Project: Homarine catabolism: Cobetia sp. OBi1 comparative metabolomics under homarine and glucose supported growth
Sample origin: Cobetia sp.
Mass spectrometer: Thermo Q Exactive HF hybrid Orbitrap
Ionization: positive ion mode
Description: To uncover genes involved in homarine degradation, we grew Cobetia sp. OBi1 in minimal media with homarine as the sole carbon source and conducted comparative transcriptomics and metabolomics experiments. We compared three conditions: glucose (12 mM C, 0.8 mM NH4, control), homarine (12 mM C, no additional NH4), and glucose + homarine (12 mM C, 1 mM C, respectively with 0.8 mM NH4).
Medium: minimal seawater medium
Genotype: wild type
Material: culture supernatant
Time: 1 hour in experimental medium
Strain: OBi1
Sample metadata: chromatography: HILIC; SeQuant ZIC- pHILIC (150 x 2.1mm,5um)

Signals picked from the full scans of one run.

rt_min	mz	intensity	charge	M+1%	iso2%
18.96	148.112	1.7e4	-	-	-
18.99	337.941	2.0e4	-	-	-
18.99	224.946	1.9e4	-	-	-
19.04	195.123	2.0e4	-	-	-
19.04	346.983	1.8e4	-	-	-
19.06	62.983	1.5e5	-	-	-
19.06	84.064	1.4e5	-	-	-
19.06	75.056	1.2e5	-	-	-
19.06	86.061	1.1e5	-	-	-
19.10	274.995	2.2e4	-	-	-
19.12	120.024	2.9e4	-	-	-
19.12	317.079	2.1e4	-	-	-
19.14	137.984	1.5e5	-	-	-
19.15	256.984	2.7e4	-	-	-
19.17	240.957	1.8e4	-	-	-
19.21	144.043	2.2e4	-	-	-
19.23	211.170	1.9e4	-	-	-
19.23	145.986	1.9e4	-	-	-
19.23	145.097	1.8e4	-	-	-
19.24	113.108	1.3e5	-	-	-
19.26	94.046	8.7e4	-	-	-
19.31	212.213	2.2e4	-	-	-
19.35	60.067	4.1e4	-	-	-
19.35	164.137	1.8e4	-	-	-
19.37	124.042	1.4e5	-	-	-
19.39	142.087	1.9e4	-	-	-
19.40	112.062	1.5e5	-	-	-
19.40	259.148	9.3e4	1	25	-
19.40	120.056	4.0e4	-	-	-
19.40	107.061	2.7e4	-	-	-
19.40	86.097	2.1e4	-	-	-
19.40	227.359	1.9e4	-	-	-
19.40	273.127	1.8e4	-	-	-
19.42	70.066	1.2e5	-	-	-
19.42	148.112	2.4e4	-	-	-
19.42	144.081	2.1e4	-	-	-
19.42	170.118	2.0e4	-	-	-
19.42	126.078	1.7e4	-	-	-
19.43	77.039	2.5e4	-	-	-
19.43	159.023	2.4e4	-	-	-
